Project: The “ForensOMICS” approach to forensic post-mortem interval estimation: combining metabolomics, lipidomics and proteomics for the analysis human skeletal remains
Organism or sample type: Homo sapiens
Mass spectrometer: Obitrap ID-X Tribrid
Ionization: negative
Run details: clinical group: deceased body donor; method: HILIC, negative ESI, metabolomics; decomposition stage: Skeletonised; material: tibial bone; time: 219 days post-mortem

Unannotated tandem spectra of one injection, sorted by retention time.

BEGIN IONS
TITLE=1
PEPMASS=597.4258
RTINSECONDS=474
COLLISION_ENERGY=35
481.261 999
551.522 849
381.194 491
438.484 476
548.732 470
350.027 452
419.261 446
332.098 440
139.077 414
178.879 409
492.030 406
80.044 397
END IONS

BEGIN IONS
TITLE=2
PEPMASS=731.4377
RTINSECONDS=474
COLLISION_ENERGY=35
685.438 999
553.341 568
463.290 435
595.388 393
462.288 270
253.217 244
254.221 215
552.337 116
298.283 89
375.238 82
594.387 72
297.279 67
158.975 59
428.890 54
END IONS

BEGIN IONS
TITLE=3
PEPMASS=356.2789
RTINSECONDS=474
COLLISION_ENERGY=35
356.279 999
256.744 386
104.910 360
232.907 323
221.259 317
342.063 317
243.883 301
72.008 300
END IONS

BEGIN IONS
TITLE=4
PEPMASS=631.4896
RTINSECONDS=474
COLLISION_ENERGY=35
585.555 999
631.488 740
281.248 656
442.422 613
515.349 611
276.738 610
121.144 575
571.754 566
82.005 541
END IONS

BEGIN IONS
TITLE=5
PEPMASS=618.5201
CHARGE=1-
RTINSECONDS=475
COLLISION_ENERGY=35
618.521 999
582.544 749
572.347 278
293.083 119
480.295 116
482.298 112
139.016 100
584.142 100
535.114 97
407.931 95
334.340 94
220.014 89
295.143 84
136.894 83
END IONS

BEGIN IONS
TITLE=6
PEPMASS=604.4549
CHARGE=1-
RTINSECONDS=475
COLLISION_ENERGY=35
356.279 999
112.985 50
356.254 47
321.252 33
464.344 33
76.012 32
104.892 31
481.888 31
104.887 31
318.940 30
88.023 29
131.013 29
126.156 29
96.945 27
END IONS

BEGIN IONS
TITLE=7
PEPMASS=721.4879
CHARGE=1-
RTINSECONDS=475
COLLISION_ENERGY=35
149.047 999
150.050 269
100.934 232
158.975 212
655.194 194
144.003 190
196.007 185
699.280 183
302.706 179
249.022 163
END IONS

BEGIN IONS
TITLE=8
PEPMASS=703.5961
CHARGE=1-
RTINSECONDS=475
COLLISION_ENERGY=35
421.344 999
703.602 458
377.352 221
519.427 107
487.525 103
233.767 99
144.132 99
431.082 97
82.029 95
END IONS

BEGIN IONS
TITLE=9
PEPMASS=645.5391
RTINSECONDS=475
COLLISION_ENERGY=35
627.518 999
213.806 865
244.152 829
179.074 796
92.074 734
85.976 723
104.887 633
END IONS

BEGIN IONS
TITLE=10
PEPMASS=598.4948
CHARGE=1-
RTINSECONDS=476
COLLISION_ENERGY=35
299.711 999
369.363 975
120.886 940
266.848 888
311.688 881
END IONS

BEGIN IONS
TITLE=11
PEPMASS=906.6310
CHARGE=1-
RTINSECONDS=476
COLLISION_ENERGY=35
906.629 999
460.112 48
870.112 46
384.193 46
181.136 45
535.242 45
340.985 41
342.817 41
532.451 41
468.846 40
424.024 38
222.192 38
172.806 36
359.129 36
END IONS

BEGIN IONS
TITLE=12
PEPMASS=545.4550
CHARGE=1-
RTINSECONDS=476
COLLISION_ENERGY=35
545.455 999
499.308 332
481.298 280
487.411 110
350.418 98
302.243 86
214.142 85
98.064 84
110.119 84
END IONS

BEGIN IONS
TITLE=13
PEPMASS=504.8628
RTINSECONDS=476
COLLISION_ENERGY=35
164.926 999
174.955 412
232.913 351
196.965 171
155.053 157
265.719 146
347.750 146
402.482 145
162.985 137
99.031 136
END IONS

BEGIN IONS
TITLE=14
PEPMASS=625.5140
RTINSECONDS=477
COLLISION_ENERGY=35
315.061 999
447.158 636
497.399 492
342.776 486
END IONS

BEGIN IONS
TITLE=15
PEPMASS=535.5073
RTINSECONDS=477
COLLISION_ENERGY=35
535.507 999
89.024 270
269.246 224
313.996 155
87.866 151
90.883 142
END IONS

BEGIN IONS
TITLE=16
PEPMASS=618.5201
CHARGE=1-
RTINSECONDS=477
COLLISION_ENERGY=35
482.296 999
572.345 733
618.520 523
582.547 335
188.229 325
106.969 315
169.844 297
103.115 296
89.065 292
113.883 284
END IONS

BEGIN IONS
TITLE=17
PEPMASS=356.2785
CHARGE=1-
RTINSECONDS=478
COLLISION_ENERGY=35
356.279 999
104.910 207
82.883 197
322.952 180
105.061 168
70.931 161
END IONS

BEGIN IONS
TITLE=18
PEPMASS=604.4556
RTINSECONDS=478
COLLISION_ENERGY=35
356.279 999
173.403 293
173.412 94
289.302 39
158.531 36
110.794 35
83.759 31
207.625 31
179.257 31
98.637 30
104.934 29
END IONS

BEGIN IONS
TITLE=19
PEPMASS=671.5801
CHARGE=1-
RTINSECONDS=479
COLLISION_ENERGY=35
564.869 999
465.823 992
668.193 964
191.139 897
135.917 875
292.276 864
81.025 813
END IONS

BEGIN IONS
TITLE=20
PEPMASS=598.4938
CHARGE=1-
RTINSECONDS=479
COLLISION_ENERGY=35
173.402 999
173.411 725
104.866 204
328.545 175
105.256 162
168.516 157
436.921 155
155.428 149
212.215 144
82.854 140
174.627 138
239.694 135
END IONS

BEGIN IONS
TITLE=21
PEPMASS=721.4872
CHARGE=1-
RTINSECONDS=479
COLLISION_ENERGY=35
149.047 999
151.818 340
203.130 331
104.883 312
224.862 289
END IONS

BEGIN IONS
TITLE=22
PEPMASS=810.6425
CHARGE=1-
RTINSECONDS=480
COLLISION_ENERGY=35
810.642 999
742.533 214
267.231 162
295.262 120
113.023 85
354.966 60
397.323 55
208.135 54
537.746 53
314.975 52
614.284 50
131.895 50
607.274 48
613.711 48
END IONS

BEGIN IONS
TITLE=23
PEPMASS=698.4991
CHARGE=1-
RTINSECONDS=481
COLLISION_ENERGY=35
100.934 999
158.976 962
115.921 403
553.432 225
631.547 198
312.332 188
165.795 179
458.158 175
174.072 174
203.091 174
97.124 167
END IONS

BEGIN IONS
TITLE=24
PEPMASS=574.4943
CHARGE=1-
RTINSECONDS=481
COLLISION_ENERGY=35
375.090 999
188.800 960
512.422 949
160.824 871
163.837 844
547.808 840
91.927 822
178.053 807
457.743 806
197.118 760
450.161 750
404.296 734
179.839 682
END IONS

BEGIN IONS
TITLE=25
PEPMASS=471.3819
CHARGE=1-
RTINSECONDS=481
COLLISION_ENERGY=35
471.382 999
201.091 135
139.006 111
104.906 70
104.909 67
216.884 63
385.385 62
389.216 60
96.959 60
235.075 60
372.002 57
313.693 56
81.091 53
235.031 52
END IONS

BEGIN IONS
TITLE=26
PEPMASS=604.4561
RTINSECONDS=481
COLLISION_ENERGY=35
356.279 999
112.985 439
434.382 213
250.268 211
302.671 200
309.351 193
129.111 183
94.881 175
142.133 170
END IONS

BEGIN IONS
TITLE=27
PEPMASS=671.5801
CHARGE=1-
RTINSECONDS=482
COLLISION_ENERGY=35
104.926 999
562.560 647
259.926 621
312.794 616
223.041 611
127.164 609
98.040 571
382.389 559
401.893 557
END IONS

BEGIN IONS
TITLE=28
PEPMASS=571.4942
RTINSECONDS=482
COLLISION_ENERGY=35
393.232 999
525.326 870
445.410 665
221.932 639
271.146 619
181.813 595
98.068 574
256.174 559
END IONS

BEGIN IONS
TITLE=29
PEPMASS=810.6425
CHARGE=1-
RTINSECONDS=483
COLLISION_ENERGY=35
810.642 999
758.570 78
267.232 78
631.791 75
333.720 74
295.263 71
491.679 68
162.087 62
170.899 53
161.841 48
104.867 40
94.930 33
END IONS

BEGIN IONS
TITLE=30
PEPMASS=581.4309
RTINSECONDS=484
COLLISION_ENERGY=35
535.515 999
300.171 663
259.841 608
441.091 591
103.935 497
107.008 484
END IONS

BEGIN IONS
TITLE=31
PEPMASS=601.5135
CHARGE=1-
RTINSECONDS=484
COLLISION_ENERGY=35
205.214 999
585.922 928
268.310 899
356.882 898
399.417 803
104.978 773
279.031 757
END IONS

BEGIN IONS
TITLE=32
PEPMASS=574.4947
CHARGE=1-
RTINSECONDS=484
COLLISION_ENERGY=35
276.281 999
332.928 993
124.843 964
106.913 840
END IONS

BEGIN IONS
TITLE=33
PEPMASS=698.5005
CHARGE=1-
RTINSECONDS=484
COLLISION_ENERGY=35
158.976 999
100.934 639
115.921 363
692.844 123
104.918 123
255.185 120
179.012 114
482.172 110
104.914 107
451.734 101
END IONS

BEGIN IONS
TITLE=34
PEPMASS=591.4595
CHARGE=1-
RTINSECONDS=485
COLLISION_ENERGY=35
173.401 999
173.411 922
163.527 177
451.791 168
447.588 166
138.148 162
74.602 150
81.398 143
END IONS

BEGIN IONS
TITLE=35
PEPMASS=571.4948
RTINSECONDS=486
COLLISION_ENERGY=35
393.231 999
525.330 828
392.234 651
87.055 496
350.181 475
234.099 472
194.940 464
304.727 462
303.006 451
END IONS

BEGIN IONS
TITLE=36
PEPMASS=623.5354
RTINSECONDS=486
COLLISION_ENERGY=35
577.247 999
371.094 873
521.366 863
369.919 860
316.371 754
97.958 750
END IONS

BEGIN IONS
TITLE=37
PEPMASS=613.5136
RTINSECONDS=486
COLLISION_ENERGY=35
173.403 999
173.412 256
194.735 139
146.719 133
108.025 124
89.704 120
162.116 120
115.535 117
END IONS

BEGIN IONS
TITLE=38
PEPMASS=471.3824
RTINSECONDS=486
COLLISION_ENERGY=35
139.006 999
471.382 518
365.717 451
237.959 449
70.946 385
107.999 376
164.192 362
105.046 361
202.139 354
END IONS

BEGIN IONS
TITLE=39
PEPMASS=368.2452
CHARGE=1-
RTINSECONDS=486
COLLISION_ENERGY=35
296.097 999
324.092 916
224.076 771
199.044 517
177.811 431
249.315 364
123.985 352
316.230 337
117.855 327
300.773 327
81.096 326
104.913 323
314.935 310
END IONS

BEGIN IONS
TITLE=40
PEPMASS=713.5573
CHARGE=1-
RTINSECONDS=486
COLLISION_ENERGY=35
713.563 999
140.012 316
667.411 93
238.991 82
261.947 69
END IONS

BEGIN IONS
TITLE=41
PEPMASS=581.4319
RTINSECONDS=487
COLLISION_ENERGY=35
173.409 999
147.308 690
147.317 389
147.327 366
147.337 254
147.290 253
173.400 240
147.298 238
104.953 224
147.363 191
147.345 185
198.503 174
187.699 173
102.746 162
END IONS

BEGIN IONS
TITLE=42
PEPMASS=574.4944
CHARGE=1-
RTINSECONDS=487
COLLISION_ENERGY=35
137.010 999
188.887 945
104.854 877
160.971 867
END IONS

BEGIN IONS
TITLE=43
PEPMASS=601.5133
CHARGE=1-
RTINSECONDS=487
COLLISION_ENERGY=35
555.371 999
297.290 989
344.243 873
125.943 863
220.988 754
134.059 739
END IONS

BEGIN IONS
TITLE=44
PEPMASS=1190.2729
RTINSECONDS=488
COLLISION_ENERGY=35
1017.040 999
306.803 927
468.964 842
278.921 792
340.131 732
192.180 730
183.779 724
194.060 703
137.070 619
154.041 595
END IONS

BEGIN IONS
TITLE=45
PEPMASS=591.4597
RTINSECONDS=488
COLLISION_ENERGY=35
217.904 999
167.919 867
227.828 857
132.116 851
END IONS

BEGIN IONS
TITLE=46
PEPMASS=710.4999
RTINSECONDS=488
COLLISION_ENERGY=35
100.934 999
158.976 905
115.921 630
112.985 386
104.876 262
553.813 244
104.884 231
107.081 231
226.097 226
230.092 222
337.995 209
291.255 206
170.027 187
END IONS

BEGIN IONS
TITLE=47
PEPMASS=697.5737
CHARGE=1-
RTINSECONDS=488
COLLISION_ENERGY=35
697.574 999
251.200 576
299.934 51
221.155 51
133.958 51
311.847 51
204.217 50
325.381 49
293.881 49
341.753 47
253.239 46
340.040 46
END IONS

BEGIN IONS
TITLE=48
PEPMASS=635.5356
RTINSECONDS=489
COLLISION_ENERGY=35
338.186 999
360.412 992
104.875 872
241.169 788
END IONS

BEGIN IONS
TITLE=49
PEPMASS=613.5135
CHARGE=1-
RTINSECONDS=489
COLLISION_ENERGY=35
529.167 999
104.899 887
576.626 868
305.115 804
403.909 795
132.027 787
113.059 731
END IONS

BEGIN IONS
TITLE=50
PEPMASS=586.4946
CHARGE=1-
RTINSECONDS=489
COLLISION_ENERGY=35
339.350 999
104.868 989
202.854 947
179.917 943
END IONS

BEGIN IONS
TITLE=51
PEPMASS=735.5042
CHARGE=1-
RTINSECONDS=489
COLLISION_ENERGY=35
149.046 999
134.023 153
476.045 130
233.129 129
321.243 112
104.864 92
84.936 54
95.036 54
END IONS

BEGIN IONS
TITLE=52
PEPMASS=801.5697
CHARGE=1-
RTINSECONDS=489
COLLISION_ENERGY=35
281.247 999
583.367 973
345.109 906
196.812 774
161.942 736
104.995 673
125.911 667
95.037 464
END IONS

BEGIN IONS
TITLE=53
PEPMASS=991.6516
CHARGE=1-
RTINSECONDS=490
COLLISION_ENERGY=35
309.278 999
255.232 638
378.820 282
420.169 262
189.920 207
126.907 176
END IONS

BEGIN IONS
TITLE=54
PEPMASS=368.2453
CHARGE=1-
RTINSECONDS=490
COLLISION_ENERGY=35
324.091 999
296.097 561
224.076 463
268.066 264
176.146 232
183.049 232
118.879 230
217.253 218
226.939 218
109.100 204
END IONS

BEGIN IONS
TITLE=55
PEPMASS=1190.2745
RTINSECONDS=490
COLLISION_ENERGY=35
1162.807 999
969.563 902
898.339 874
472.663 873
258.089 816
877.448 780
211.193 777
176.165 747
131.865 657
127.045 580
161.997 573
110.077 560
END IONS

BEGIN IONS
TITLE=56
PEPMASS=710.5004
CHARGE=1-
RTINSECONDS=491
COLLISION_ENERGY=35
158.976 999
100.934 899
115.921 773
122.160 162
112.986 142
328.898 142
181.217 130
490.982 127
END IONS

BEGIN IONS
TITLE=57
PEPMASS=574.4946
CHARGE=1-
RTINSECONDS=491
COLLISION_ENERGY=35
574.495 999
528.276 433
357.392 403
196.796 362
374.395 349
97.040 306
74.039 305
END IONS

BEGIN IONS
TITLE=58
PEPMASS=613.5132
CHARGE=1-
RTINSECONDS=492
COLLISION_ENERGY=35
173.404 999
337.161 105
478.825 99
155.192 95
293.673 90
83.412 86
116.729 86
205.471 84
END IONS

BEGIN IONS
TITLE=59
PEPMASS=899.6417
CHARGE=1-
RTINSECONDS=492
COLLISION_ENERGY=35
559.341 999
178.981 959
802.174 901
220.852 862
224.072 795
112.985 650
116.927 629
93.929 534
120.915 516
104.855 514
108.148 510
113.057 492
113.920 485
104.115 477
END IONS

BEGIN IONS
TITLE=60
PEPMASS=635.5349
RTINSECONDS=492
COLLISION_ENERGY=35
94.055 999
219.253 846
375.282 845
563.631 842
208.087 811
104.872 794
260.802 784
99.004 731
145.920 717
445.420 697
END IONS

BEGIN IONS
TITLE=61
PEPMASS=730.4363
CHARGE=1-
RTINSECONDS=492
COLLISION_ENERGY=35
685.438 999
553.341 603
463.290 529
595.388 508
462.288 342
552.340 182
296.268 159
295.264 118
256.237 117
255.233 115
594.384 101
376.243 97
375.241 68
405.202 64
END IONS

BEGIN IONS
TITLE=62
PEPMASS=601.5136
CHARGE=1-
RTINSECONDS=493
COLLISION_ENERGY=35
173.409 999
173.400 295
493.261 181
104.586 134
88.396 123
136.512 114
84.797 114
90.175 113
110.987 113
126.833 110
END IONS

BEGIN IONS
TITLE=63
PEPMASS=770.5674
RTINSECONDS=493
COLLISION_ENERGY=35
295.262 999
770.566 790
281.247 432
706.496 83
724.594 83
766.883 46
367.849 45
253.122 38
257.942 37
196.085 36
166.926 36
161.077 36
192.806 35
117.901 29
END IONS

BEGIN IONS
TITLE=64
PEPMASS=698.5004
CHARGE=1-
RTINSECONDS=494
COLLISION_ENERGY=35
100.934 999
158.976 671
115.921 352
427.322 119
567.062 116
426.376 113
567.781 111
497.900 104
218.925 102
443.516 99
164.934 95
287.904 95
END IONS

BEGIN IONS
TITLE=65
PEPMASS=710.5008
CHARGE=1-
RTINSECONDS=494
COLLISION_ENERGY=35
158.976 999
115.921 674
100.933 651
112.986 517
590.501 460
444.279 431
210.754 368
195.099 364
130.909 363
118.945 319
END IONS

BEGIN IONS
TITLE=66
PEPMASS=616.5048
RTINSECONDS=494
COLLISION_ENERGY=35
480.295 999
570.345 582
375.238 153
462.284 139
554.315 89
616.503 42
580.525 42
116.102 35
100.929 35
334.862 29
END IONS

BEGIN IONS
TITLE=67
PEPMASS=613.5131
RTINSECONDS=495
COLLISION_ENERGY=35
497.261 999
385.437 520
439.652 478
165.843 447
374.769 428
END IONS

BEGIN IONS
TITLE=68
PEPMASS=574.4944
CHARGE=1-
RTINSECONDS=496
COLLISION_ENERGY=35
380.317 999
234.998 902
430.929 898
402.991 894
164.170 891
327.676 882
259.011 862
END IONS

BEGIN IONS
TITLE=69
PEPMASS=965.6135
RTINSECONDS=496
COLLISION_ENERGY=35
727.419 999
694.707 998
559.028 975
359.331 930
260.727 909
141.967 873
126.939 786
116.014 758
129.150 699
112.985 628
113.021 621
117.865 615
103.954 571
END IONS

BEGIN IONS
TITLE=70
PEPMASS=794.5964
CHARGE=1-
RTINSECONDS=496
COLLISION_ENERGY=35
748.592 999
726.607 369
794.596 366
520.847 267
510.672 256
244.242 255
433.036 243
191.904 239
303.085 223
260.262 214
149.900 194
114.005 153
115.910 150
113.117 148
END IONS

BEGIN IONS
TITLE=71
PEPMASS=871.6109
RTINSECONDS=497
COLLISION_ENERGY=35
112.985 999
357.133 889
800.851 888
576.152 795
831.113 715
482.116 701
344.871 699
217.017 680
593.122 660
155.133 657
163.205 610
183.946 554
181.027 549
END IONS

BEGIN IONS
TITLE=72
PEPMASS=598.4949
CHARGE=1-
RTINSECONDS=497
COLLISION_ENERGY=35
552.535 999
195.216 577
236.000 560
536.639 560
431.068 541
492.699 540
163.982 532
200.777 532
135.018 514
END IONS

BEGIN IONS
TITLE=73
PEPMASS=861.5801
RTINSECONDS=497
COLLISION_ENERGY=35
801.646 999
747.587 332
793.594 122
168.042 106
331.249 105
562.698 98
152.963 81
127.949 66
102.041 56
101.003 53
98.014 47
END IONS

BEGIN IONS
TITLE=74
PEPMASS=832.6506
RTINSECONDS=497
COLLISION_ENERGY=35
772.580 999
281.246 541
283.262 506
786.441 154
112.985 53
785.632 47
295.261 47
367.704 40
656.933 39
639.059 38
505.274 37
292.847 37
267.003 36
151.928 31
END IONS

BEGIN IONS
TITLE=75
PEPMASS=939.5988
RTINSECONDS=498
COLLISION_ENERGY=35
731.777 999
900.759 901
460.844 848
394.719 827
112.985 810
125.091 589
114.950 551
144.173 551
126.914 500
END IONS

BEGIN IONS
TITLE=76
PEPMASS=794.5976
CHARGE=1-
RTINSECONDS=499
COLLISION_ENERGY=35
748.591 999
744.608 392
654.585 307
429.244 273
608.013 256
166.955 245
115.842 234
309.371 233
307.157 228
181.822 223
385.816 213
154.099 199
179.886 187
134.063 175
END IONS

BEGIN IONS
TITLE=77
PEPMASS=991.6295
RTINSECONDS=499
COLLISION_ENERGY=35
809.557 999
112.985 851
674.116 772
621.136 655
158.996 600
156.143 506
100.992 470
99.981 358
END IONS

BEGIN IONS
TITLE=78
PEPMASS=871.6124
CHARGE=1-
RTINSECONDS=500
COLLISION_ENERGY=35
112.985 999
743.603 865
580.490 487
497.955 478
558.900 464
304.912 424
155.001 416
187.083 416
96.876 232
96.066 232
END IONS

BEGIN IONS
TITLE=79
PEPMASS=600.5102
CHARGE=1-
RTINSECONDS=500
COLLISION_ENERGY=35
464.274 999
554.368 490
600.512 462
426.070 367
472.943 349
230.154 332
321.785 323
480.703 314
150.888 288
END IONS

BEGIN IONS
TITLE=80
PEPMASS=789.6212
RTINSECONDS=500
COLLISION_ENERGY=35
281.247 999
789.618 664
525.376 582
483.368 553
496.991 535
425.878 512
236.851 480
493.473 465
134.975 455
140.043 340
125.886 339
102.999 304
END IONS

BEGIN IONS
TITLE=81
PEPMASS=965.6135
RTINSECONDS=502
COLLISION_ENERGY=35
400.781 999
172.025 957
404.436 916
236.773 903
282.956 875
156.192 824
171.874 747
155.896 700
138.846 633
128.885 578
END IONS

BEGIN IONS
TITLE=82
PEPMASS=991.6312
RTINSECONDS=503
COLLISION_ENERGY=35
521.250 999
735.526 974
312.987 945
334.800 941
431.829 901
560.483 901
227.926 770
116.065 520
END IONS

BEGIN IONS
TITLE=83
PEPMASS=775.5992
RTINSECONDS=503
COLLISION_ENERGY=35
597.383 999
729.480 746
463.287 606
739.622 579
277.118 421
509.293 376
671.787 348
667.681 339
171.091 263
105.974 241
120.846 241
105.897 184
97.866 163
93.928 161
END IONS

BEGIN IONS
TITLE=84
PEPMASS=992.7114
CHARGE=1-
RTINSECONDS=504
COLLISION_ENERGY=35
992.712 999
830.659 163
602.452 143
225.039 38
687.903 34
259.021 31
890.389 30
296.673 29
261.745 29
233.973 28
173.984 28
346.064 28
174.954 27
188.078 24
END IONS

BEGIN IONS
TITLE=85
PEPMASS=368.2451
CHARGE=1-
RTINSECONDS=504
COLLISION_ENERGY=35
324.091 999
224.076 803
296.097 371
199.045 337
152.902 209
263.720 175
295.978 167
78.083 161
61.048 147
END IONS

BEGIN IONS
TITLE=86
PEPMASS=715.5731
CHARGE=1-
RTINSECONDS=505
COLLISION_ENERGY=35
715.579 999
140.012 238
319.052 53
457.715 50
125.083 49
279.796 49
364.191 46
445.165 45
228.120 44
309.837 43
240.078 42
231.774 41
226.805 41
END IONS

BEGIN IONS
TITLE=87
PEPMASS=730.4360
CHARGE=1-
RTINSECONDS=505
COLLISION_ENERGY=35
685.438 999
553.341 856
463.290 719
595.387 644
462.288 335
552.338 218
594.385 129
158.975 70
669.415 60
290.255 58
173.160 58
639.723 55
601.333 54
548.194 50
END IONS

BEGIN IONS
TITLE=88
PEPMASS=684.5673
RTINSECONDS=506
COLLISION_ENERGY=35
506.320 999
638.416 703
505.318 335
684.566 149
112.985 141
552.333 45
409.089 43
188.107 41
522.199 40
268.218 40
END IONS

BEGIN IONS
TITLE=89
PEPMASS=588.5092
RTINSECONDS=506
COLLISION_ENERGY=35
112.985 999
500.409 380
125.060 360
79.990 357
207.178 339
186.135 335
END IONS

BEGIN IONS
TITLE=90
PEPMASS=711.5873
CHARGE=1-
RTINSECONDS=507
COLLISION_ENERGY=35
711.594 999
575.897 504
449.658 469
264.202 440
505.666 432
643.530 429
549.631 424
518.673 421
474.532 403
415.711 393
172.043 384
END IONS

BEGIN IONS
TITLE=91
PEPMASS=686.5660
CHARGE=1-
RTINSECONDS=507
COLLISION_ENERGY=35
640.419 999
508.324 836
686.569 298
462.286 157
507.316 154
612.719 132
241.138 127
678.878 125
277.737 109
END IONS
